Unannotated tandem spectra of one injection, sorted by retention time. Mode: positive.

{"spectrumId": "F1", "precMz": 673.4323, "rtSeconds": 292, "peakList": [[83.057,46],[129.059,75],[151.038,43],[169.056,54],[196.088,50],[209.014,43],[211.135,183],[234.783,44],[289.126,44],[315.108,968],[316.119,102],[317.132,98],[333.121,96],[334.111,50],[344.171,46],[353.805,50],[357.188,145],[381.263,999],[382.267,183],[383.269,70],[503.246,492],[504.244,163],[527.320,623],[528.328,90],[537.224,132],[555.231,85],[561.309,46],[656.189,44]]}

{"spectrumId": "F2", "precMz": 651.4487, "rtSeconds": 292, "peakList": [[85.030,48],[97.068,32],[111.114,28],[129.058,68],[135.120,174],[147.067,23],[153.058,36],[153.131,999],[154.134,90],[171.069,21],[171.141,906],[172.145,86],[189.151,84],[201.074,22],[239.094,64],[257.102,30],[275.115,33],[293.127,64]]}

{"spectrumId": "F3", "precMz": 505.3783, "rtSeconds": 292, "peakList": [[95.093,47],[101.064,31],[111.120,32],[129.059,43],[135.119,186],[136.126,44],[153.129,999],[154.129,49],[171.140,349],[360.176,37]]}

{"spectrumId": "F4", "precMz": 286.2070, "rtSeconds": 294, "peakList": [[132.030,22],[133.055,34],[146.063,156],[147.070,139],[159.070,33],[160.069,26],[173.089,22],[174.057,103],[175.067,714],[176.075,79],[185.990,33],[186.059,999],[187.062,230],[188.075,300],[189.078,74],[200.072,163],[201.082,97],[202.088,92],[203.099,24],[214.083,33],[215.099,23],[216.109,22],[243.895,25],[244.148,28]]}

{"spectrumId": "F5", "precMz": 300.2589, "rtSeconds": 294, "peakList": [[145.053,30],[158.064,37],[159.070,430],[160.075,112],[168.083,51],[172.079,175],[173.081,64],[184.078,315],[185.087,253],[186.090,71],[198.096,50],[199.093,22],[298.222,999]]}

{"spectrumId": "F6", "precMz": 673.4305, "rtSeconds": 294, "peakList": [[102.977,57],[131.000,102],[137.132,90],[155.155,52],[169.054,147],[187.055,85],[197.081,55],[199.036,77],[211.135,140],[286.167,55],[309.161,60],[315.108,999],[316.113,135],[333.119,137],[357.184,159],[381.268,904],[382.265,227],[383.260,67],[433.162,62],[462.127,67],[475.208,117],[503.247,361],[504.255,152],[505.253,92],[519.218,55],[527.317,461],[528.314,127],[562.269,65]]}

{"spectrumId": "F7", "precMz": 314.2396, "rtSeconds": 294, "peakList": [[130.067,65],[132.045,65],[141.056,53],[146.064,176],[154.061,55],[158.070,87],[159.070,599],[171.074,51],[172.081,248],[174.055,163],[175.067,999],[176.070,72],[184.075,136],[185.083,108],[186.087,126],[188.073,295],[189.080,107],[198.097,95],[199.100,49],[200.105,82],[202.091,104],[209.088,51],[212.086,48],[224.115,51],[245.094,49],[263.130,48],[311.212,48],[312.234,378]]}

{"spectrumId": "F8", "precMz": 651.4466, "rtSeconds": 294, "peakList": [[79.058,50],[83.092,53],[85.031,114],[93.072,50],[109.033,46],[111.053,75],[125.064,47],[135.122,214],[143.108,52],[151.070,47],[153.132,723],[154.128,116],[159.068,49],[163.148,53],[171.141,999],[172.143,47],[179.078,69],[181.159,70],[189.152,372],[199.171,68],[201.078,85],[213.073,47],[240.107,69],[275.118,168],[279.129,55],[293.124,109],[392.165,52],[510.395,57]]}

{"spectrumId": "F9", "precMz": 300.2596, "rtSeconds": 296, "peakList": [[159.071,747],[160.075,111],[168.083,71],[172.077,441],[173.085,100],[175.063,25],[184.080,287],[185.086,208],[186.092,111],[198.097,55],[214.123,23],[298.220,999]]}

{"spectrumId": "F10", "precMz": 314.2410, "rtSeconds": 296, "peakList": [[133.055,39],[135.035,45],[146.064,240],[158.062,51],[159.071,511],[160.076,108],[162.059,180],[163.058,42],[172.078,286],[174.058,143],[175.067,999],[176.071,166],[182.066,38],[184.081,162],[185.083,39],[186.089,86],[187.067,40],[188.078,492],[189.086,108],[196.079,67],[198.096,95],[199.075,60],[226.127,65],[227.091,55],[231.124,49],[245.104,55],[298.230,59],[312.230,478]]}

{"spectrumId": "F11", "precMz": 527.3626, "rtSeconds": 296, "peakList": [[71.954,127],[119.085,121],[140.980,78],[153.129,75],[187.063,222],[193.109,55],[198.101,58],[211.135,605],[212.140,311],[227.101,66],[260.164,55],[269.113,86],[286.168,78],[300.229,89],[339.187,75],[357.192,657],[358.201,69],[381.263,999],[382.262,328],[383.265,58],[391.167,92],[397.229,81],[413.204,69],[415.227,98],[456.279,63],[525.319,60]]}

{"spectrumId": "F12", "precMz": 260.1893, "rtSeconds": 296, "peakList": [[104.053,124],[146.064,218],[147.071,229],[148.068,127],[158.066,76],[159.070,167],[161.053,76],[174.059,127],[175.066,999],[176.067,171],[183.169,76],[188.075,429],[189.078,116],[258.156,182]]}

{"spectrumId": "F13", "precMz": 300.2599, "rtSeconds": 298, "peakList": [[159.071,464],[160.076,73],[168.081,48],[172.079,202],[173.077,36],[184.079,368],[185.084,159],[186.096,46],[198.093,25],[214.118,35],[298.218,999]]}

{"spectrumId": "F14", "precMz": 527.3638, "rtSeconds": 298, "peakList": [[153.137,72],[162.139,56],[169.052,135],[170.083,43],[187.055,126],[188.058,68],[205.006,63],[211.134,769],[217.099,45],[248.213,52],[281.133,81],[288.123,59],[299.994,56],[305.127,65],[307.313,52],[323.134,56],[355.148,54],[357.191,649],[358.195,90],[359.220,50],[363.255,52],[381.264,999],[382.267,99],[418.507,52],[438.737,61],[525.685,47]]}

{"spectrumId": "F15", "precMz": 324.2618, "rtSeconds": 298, "peakList": [[140.013,66],[143.100,114],[159.075,397],[160.084,156],[172.076,999],[173.080,153],[178.038,57],[183.065,84],[184.076,171],[185.087,108],[186.088,84],[190.030,90],[191.033,66],[197.080,96],[198.096,193],[199.102,141],[200.104,66],[206.038,72],[210.093,72],[211.101,108],[212.117,54],[239.119,63],[255.171,60],[265.008,63]]}

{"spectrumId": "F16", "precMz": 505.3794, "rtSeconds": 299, "peakList": [[79.057,83],[81.076,55],[83.086,40],[93.074,95],[107.092,33],[108.096,35],[111.120,109],[119.092,38],[129.102,35],[135.121,354],[136.122,68],[153.132,999],[154.133,200],[163.147,57],[171.139,658],[172.145,90],[173.147,36],[187.141,54],[301.154,49],[382.118,59]]}

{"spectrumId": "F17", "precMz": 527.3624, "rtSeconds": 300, "peakList": [[124.993,31],[169.050,98],[183.100,42],[187.058,99],[188.057,20],[194.165,49],[211.132,444],[212.144,36],[227.101,41],[273.154,33],[286.179,38],[289.120,47],[301.143,44],[302.117,49],[305.083,33],[313.127,27],[329.138,27],[343.698,58],[357.187,643],[358.194,216],[381.263,999],[382.264,245],[383.265,36],[384.264,46],[415.241,44],[416.229,31],[525.320,63]]}

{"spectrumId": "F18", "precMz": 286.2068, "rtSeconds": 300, "peakList": [[115.058,26],[143.069,34],[146.061,153],[147.890,30],[148.076,46],[148.938,44],[156.082,33],[158.066,30],[159.074,37],[161.054,30],[162.058,83],[171.099,32],[174.060,86],[175.065,762],[176.027,28],[184.104,35],[186.058,999],[187.060,186],[188.074,491],[189.087,29],[198.107,31],[199.099,28],[200.074,93],[201.083,63],[202.089,73],[216.095,55],[244.165,25],[268.156,30]]}

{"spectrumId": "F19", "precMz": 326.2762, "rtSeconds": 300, "peakList": [[132.045,83],[159.069,268],[160.077,90],[168.855,49],[171.074,80],[172.078,650],[173.083,209],[174.029,75],[175.065,65],[176.079,80],[180.051,83],[183.074,57],[185.085,286],[186.093,98],[190.039,59],[191.042,65],[198.093,289],[199.105,121],[200.120,57],[210.096,80],[212.103,62],[214.122,57],[221.112,80],[239.139,77],[254.154,72],[284.209,54],[310.222,90],[324.235,999]]}

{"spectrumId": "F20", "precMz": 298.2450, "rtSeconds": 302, "peakList": [[159.071,952],[160.081,118],[168.086,176],[170.064,27],[172.078,610],[173.086,98],[174.086,22],[184.079,999],[185.086,642],[186.092,238],[198.095,95],[199.111,41],[228.138,27],[242.160,21],[256.180,25]]}

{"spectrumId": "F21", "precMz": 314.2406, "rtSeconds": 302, "peakList": [[119.016,60],[131.007,66],[131.080,58],[137.065,70],[144.085,60],[146.064,195],[159.073,627],[160.064,107],[162.056,129],[163.072,81],[172.078,248],[174.054,173],[175.066,999],[176.067,62],[184.078,197],[186.062,135],[188.074,494],[189.078,329],[198.098,89],[199.072,135],[212.075,79],[216.104,66],[228.142,101],[243.178,67],[245.111,113],[263.118,73],[298.224,97],[312.210,147]]}

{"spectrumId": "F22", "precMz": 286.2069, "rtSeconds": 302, "peakList": [[93.060,53],[110.074,33],[130.031,42],[132.045,55],[146.063,220],[147.071,247],[158.058,42],[159.075,90],[168.086,46],[172.080,83],[173.097,56],[174.061,285],[175.066,716],[176.066,88],[184.079,49],[186.059,999],[187.057,116],[188.071,284],[189.088,46],[192.074,35],[198.100,120],[200.070,139],[201.082,159],[202.094,111],[205.107,41],[216.095,42],[228.055,49],[244.173,33]]}

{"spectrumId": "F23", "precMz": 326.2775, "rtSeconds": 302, "peakList": [[93.072,42],[144.032,56],[148.029,56],[159.071,591],[160.076,100],[172.079,793],[173.085,201],[174.088,89],[183.078,102],[184.081,264],[185.080,108],[187.106,73],[190.030,58],[196.079,52],[197.080,82],[198.092,443],[199.098,196],[200.111,77],[202.090,112],[212.109,47],[216.095,65],[217.108,45],[225.117,150],[230.118,49],[247.772,51],[256.966,49],[310.204,58],[324.238,999]]}

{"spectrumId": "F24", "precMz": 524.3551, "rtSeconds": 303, "peakList": [[73.034,67],[97.068,62],[121.104,54],[135.117,52],[139.110,64],[153.132,185],[169.046,110],[171.139,116],[187.054,110],[209.097,101],[211.131,451],[227.099,103],[228.053,105],[245.050,62],[247.110,73],[255.141,54],[263.118,69],[289.109,45],[298.208,69],[317.130,54],[327.123,58],[329.163,52],[357.188,434],[358.183,75],[373.162,47],[379.249,116],[381.263,999],[391.193,52]]}

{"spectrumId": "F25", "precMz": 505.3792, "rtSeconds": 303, "peakList": [[69.074,61],[71.048,33],[73.034,24],[79.058,36],[83.080,22],[93.066,23],[97.069,87],[107.088,70],[109.105,44],[111.116,59],[135.119,326],[136.122,35],[141.064,24],[153.131,999],[154.136,75],[171.142,492],[172.076,24],[172.144,70],[173.148,24],[177.053,26],[179.145,26],[221.080,23],[233.135,22],[399.036,24],[421.225,31],[433.201,23]]}

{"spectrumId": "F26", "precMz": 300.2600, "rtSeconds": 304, "peakList": [[158.061,25],[159.071,999],[160.076,95],[168.081,26],[172.079,537],[173.084,121],[184.078,348],[185.084,156],[186.092,90],[187.100,23],[198.094,30],[214.122,41],[228.142,61],[298.220,775]]}

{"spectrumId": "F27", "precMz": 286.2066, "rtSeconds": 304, "peakList": [[143.031,70],[145.051,53],[146.063,218],[147.070,303],[159.070,76],[160.073,62],[162.061,129],[174.057,129],[175.065,704],[176.067,95],[184.085,38],[185.129,34],[186.057,999],[187.061,275],[188.077,196],[189.071,26],[198.093,40],[200.086,83],[201.092,41],[202.094,170],[203.085,43],[214.122,60],[261.719,43]]}

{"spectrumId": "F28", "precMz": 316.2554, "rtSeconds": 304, "peakList": [[130.067,107],[131.072,46],[146.063,169],[147.070,67],[158.062,81],[159.071,472],[160.080,45],[162.060,181],[172.075,297],[174.063,194],[175.065,399],[176.076,49],[177.078,45],[184.091,52],[185.017,48],[186.095,255],[188.072,221],[189.082,43],[198.066,54],[200.094,43],[202.101,84],[214.092,75],[216.104,88],[227.122,49],[228.124,45],[231.057,59],[245.109,102],[314.214,999]]}

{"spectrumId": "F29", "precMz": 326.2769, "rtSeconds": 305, "peakList": [[100.042,47],[140.051,77],[145.059,62],[159.069,636],[160.079,95],[162.058,97],[163.058,67],[171.977,60],[172.079,785],[173.084,208],[182.092,55],[183.069,132],[184.079,403],[185.087,70],[186.088,186],[188.111,113],[190.030,56],[198.093,512],[199.101,192],[200.112,84],[202.087,49],[205.070,49],[212.116,53],[215.131,58],[224.105,49],[226.123,114],[270.184,62],[324.234,999]]}

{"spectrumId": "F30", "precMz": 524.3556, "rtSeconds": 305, "peakList": [[83.080,80],[85.026,105],[135.126,113],[143.001,99],[153.133,171],[154.132,58],[167.079,63],[169.046,119],[170.999,86],[171.142,251],[187.063,105],[189.153,94],[211.133,494],[214.067,55],[229.142,113],[245.040,80],[263.129,55],[272.165,77],[305.135,86],[329.143,80],[330.127,110],[357.192,999],[358.189,44],[373.168,130],[381.268,712],[415.221,124],[467.262,47]]}

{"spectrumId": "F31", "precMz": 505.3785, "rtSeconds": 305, "peakList": [[67.060,29],[81.076,27],[83.092,20],[95.089,63],[96.091,21],[97.069,90],[107.089,33],[109.104,63],[111.120,63],[135.120,260],[153.131,999],[154.132,151],[155.131,29],[171.141,577],[172.136,48],[173.148,23],[189.153,27]]}

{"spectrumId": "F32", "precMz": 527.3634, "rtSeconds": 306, "peakList": [[71.048,41],[169.049,80],[187.065,129],[189.003,37],[209.023,33],[211.133,760],[212.142,67],[240.136,41],[245.046,31],[259.116,41],[263.113,36],[272.175,50],[304.204,33],[305.138,73],[317.135,50],[330.926,41],[331.135,34],[337.136,39],[357.190,742],[358.190,90],[373.975,31],[381.262,999],[382.271,179],[391.129,31],[391.243,46],[412.207,65],[423.254,41],[440.247,39]]}

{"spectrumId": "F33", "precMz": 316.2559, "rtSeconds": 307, "peakList": [[120.077,51],[144.047,109],[146.061,98],[158.063,42],[159.071,999],[160.080,98],[161.045,82],[162.054,101],[169.087,48],[172.077,154],[173.086,59],[174.061,59],[175.064,301],[176.070,44],[184.076,52],[185.075,44],[186.092,113],[188.070,128],[189.074,87],[201.064,52],[202.091,60],[203.085,62],[227.072,51],[228.140,72],[245.108,87],[298.225,81],[299.223,44],[314.218,585]]}

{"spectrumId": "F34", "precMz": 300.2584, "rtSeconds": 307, "peakList": [[131.057,97],[159.067,411],[160.076,119],[172.078,570],[173.084,72],[174.089,76],[175.065,289],[176.070,94],[184.078,501],[185.085,242],[186.094,216],[191.051,94],[199.098,105],[200.100,97],[201.082,79],[228.130,79],[244.143,87],[282.225,69],[286.190,69],[298.219,999]]}

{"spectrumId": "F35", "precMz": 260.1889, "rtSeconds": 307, "peakList": [[95.087,177],[118.072,212],[147.069,486],[159.063,141],[160.079,221],[165.091,274],[175.067,999],[186.062,212],[188.075,486],[200.080,230],[201.082,247],[203.085,194],[244.123,203],[258.153,194]]}

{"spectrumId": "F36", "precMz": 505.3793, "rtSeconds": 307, "peakList": [[83.086,24],[95.089,30],[97.075,31],[107.091,74],[109.106,27],[111.116,81],[115.080,38],[135.122,211],[153.130,999],[154.137,25],[171.140,427],[172.147,46]]}

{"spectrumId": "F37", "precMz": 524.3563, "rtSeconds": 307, "peakList": [[129.062,73],[135.116,97],[153.131,158],[154.129,60],[158.997,41],[169.062,50],[170.998,70],[171.140,108],[172.142,83],[185.011,77],[201.010,56],[203.103,44],[211.133,425],[245.040,110],[245.110,85],[247.220,50],[263.123,95],[271.051,46],[281.059,48],[286.179,85],[287.118,52],[298.208,41],[301.110,54],[313.129,50],[317.123,91],[347.134,62],[357.192,777],[381.263,999]]}

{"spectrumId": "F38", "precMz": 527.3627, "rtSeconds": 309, "peakList": [[161.135,50],[169.051,69],[183.107,73],[187.058,87],[191.054,47],[211.133,851],[212.139,115],[245.121,57],[269.103,41],[274.177,47],[276.992,50],[281.124,43],[284.178,39],[305.128,41],[329.163,103],[351.113,52],[351.244,39],[357.192,909],[358.194,120],[359.197,41],[381.265,999],[382.268,271],[383.279,60],[397.218,47],[402.175,50],[411.225,65],[426.277,43],[453.765,54]]}

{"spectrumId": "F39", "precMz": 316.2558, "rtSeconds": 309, "peakList": [[144.044,68],[146.066,154],[147.025,47],[153.137,49],[158.068,76],[159.071,999],[160.073,116],[162.056,192],[168.086,69],[171.074,51],[172.080,110],[173.091,78],[174.064,47],[175.065,510],[176.071,105],[177.011,51],[185.086,56],[186.092,358],[188.072,297],[198.093,76],[210.094,47],[214.124,51],[227.092,47],[288.243,49],[296.336,51],[298.215,135],[300.237,49],[314.217,593]]}

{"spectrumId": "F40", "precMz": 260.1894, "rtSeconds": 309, "peakList": [[105.057,165],[144.047,176],[146.058,244],[147.074,386],[158.059,199],[172.084,131],[175.066,999],[176.062,187],[186.053,114],[187.063,187],[188.076,136],[196.079,170],[202.092,182],[227.131,131],[258.148,182]]}

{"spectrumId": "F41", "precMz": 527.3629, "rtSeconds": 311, "peakList": [[98.974,41],[149.133,43],[169.049,161],[171.041,58],[177.053,36],[187.061,80],[188.068,34],[201.110,39],[203.029,36],[211.135,575],[212.133,178],[221.119,42],[227.160,43],[264.128,34],[284.157,43],[287.109,50],[301.144,53],[302.152,62],[332.077,38],[357.195,817],[358.190,88],[366.922,42],[373.151,36],[375.309,38],[381.267,999],[382.270,193],[383.258,35],[494.593,39]]}

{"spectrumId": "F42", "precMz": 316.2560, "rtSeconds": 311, "peakList": [[144.051,57],[146.065,76],[151.078,62],[158.067,47],[158.998,66],[159.071,999],[161.086,49],[162.059,208],[170.106,81],[172.078,140],[173.094,88],[175.068,333],[183.114,47],[184.077,49],[185.090,50],[186.091,160],[187.094,68],[188.075,241],[189.087,57],[203.104,47],[209.088,54],[213.080,47],[214.123,68],[227.093,49],[242.156,45],[245.111,85],[260.073,45],[314.217,860]]}

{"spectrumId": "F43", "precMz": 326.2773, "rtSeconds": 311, "peakList": [[126.036,44],[146.067,28],[159.073,299],[160.081,116],[161.076,30],[162.067,34],[168.081,41],[171.099,32],[172.079,470],[173.083,84],[175.066,28],[177.053,36],[183.066,37],[184.080,317],[185.081,78],[186.097,134],[190.040,85],[196.071,41],[198.095,605],[199.102,89],[210.100,39],[213.113,34],[224.110,55],[226.123,45],[227.150,28],[238.126,27],[285.179,29],[324.235,999]]}

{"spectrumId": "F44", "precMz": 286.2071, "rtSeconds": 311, "peakList": [[143.078,72],[146.069,77],[148.076,53],[156.094,46],[159.078,72],[167.129,67],[170.059,62],[172.085,62],[174.052,53],[175.068,999],[176.071,62],[186.060,740],[187.066,62],[188.072,261],[189.081,158],[190.084,113],[192.070,65],[196.089,48],[201.078,62],[202.093,165],[213.080,57],[244.134,55]]}

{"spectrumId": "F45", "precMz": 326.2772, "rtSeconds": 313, "peakList": [[145.055,24],[146.060,33],[159.072,357],[160.077,174],[161.078,49],[168.085,45],[170.058,30],[172.080,753],[173.085,222],[182.097,39],[183.070,67],[184.080,292],[185.085,102],[186.094,105],[190.031,38],[191.036,33],[198.096,325],[199.101,192],[200.107,58],[202.110,26],[210.094,27],[211.100,41],[212.108,34],[214.126,43],[224.110,43],[225.116,35],[256.177,39],[324.235,999]]}

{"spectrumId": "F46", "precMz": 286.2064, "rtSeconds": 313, "peakList": [[146.066,262],[147.071,286],[159.072,90],[175.067,999],[176.071,396],[183.057,82],[186.059,795],[187.068,145],[188.076,443],[189.083,239],[198.093,82],[200.072,94],[201.083,98],[202.098,125],[204.104,114],[229.133,125],[244.184,94],[248.144,145]]}

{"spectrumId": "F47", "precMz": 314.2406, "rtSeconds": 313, "peakList": [[71.954,316],[86.105,257],[133.058,247],[154.074,465],[159.081,396],[162.059,970],[167.087,307],[172.081,277],[174.060,406],[175.066,841],[176.071,267],[185.090,584],[186.068,515],[187.055,297],[188.073,297],[189.075,415],[199.083,247],[202.096,415],[203.056,564],[207.056,267],[216.096,247],[217.109,475],[227.092,515],[245.106,999],[258.082,366],[263.124,307],[298.220,297],[312.203,752]]}

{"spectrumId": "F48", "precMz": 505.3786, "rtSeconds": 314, "peakList": [[81.073,26],[95.090,28],[97.068,91],[107.089,39],[109.100,26],[111.115,47],[115.078,26],[135.121,219],[136.123,39],[153.131,999],[154.135,114],[171.141,529],[172.144,72],[189.153,48]]}

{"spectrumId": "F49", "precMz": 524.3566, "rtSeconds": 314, "peakList": [[153.133,152],[154.129,50],[169.046,117],[171.141,333],[172.068,44],[173.022,57],[185.017,86],[187.061,92],[209.088,73],[211.136,467],[221.104,43],[227.092,86],[244.990,54],[247.061,43],[261.143,43],[263.048,53],[269.116,46],[287.126,77],[299.112,50],[325.224,60],[357.193,841],[358.187,56],[373.158,44],[381.260,999],[382.280,50],[391.168,54],[398.235,77],[415.245,83]]}

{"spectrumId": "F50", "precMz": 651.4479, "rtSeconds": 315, "peakList": [[83.051,88],[85.032,139],[93.072,76],[107.092,58],[111.054,85],[116.079,61],[125.135,91],[129.059,70],[135.120,454],[136.119,85],[152.074,61],[153.132,999],[154.131,139],[171.057,88],[171.141,648],[189.144,58],[201.074,67],[239.093,245],[257.108,73],[275.117,91],[293.132,48],[326.178,124],[513.265,70],[598.194,61]]}

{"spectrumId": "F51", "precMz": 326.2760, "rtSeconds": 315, "peakList": [[146.035,130],[147.031,145],[158.067,115],[159.071,444],[160.044,125],[168.069,115],[171.066,170],[172.074,999],[173.089,250],[174.038,155],[175.063,150],[183.072,130],[184.073,330],[185.064,120],[191.034,100],[198.093,644],[199.093,100],[225.118,105],[228.150,100],[324.240,354]]}

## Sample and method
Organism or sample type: Pseudomonas aeruginosa
Mass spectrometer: microTOF LC
Sample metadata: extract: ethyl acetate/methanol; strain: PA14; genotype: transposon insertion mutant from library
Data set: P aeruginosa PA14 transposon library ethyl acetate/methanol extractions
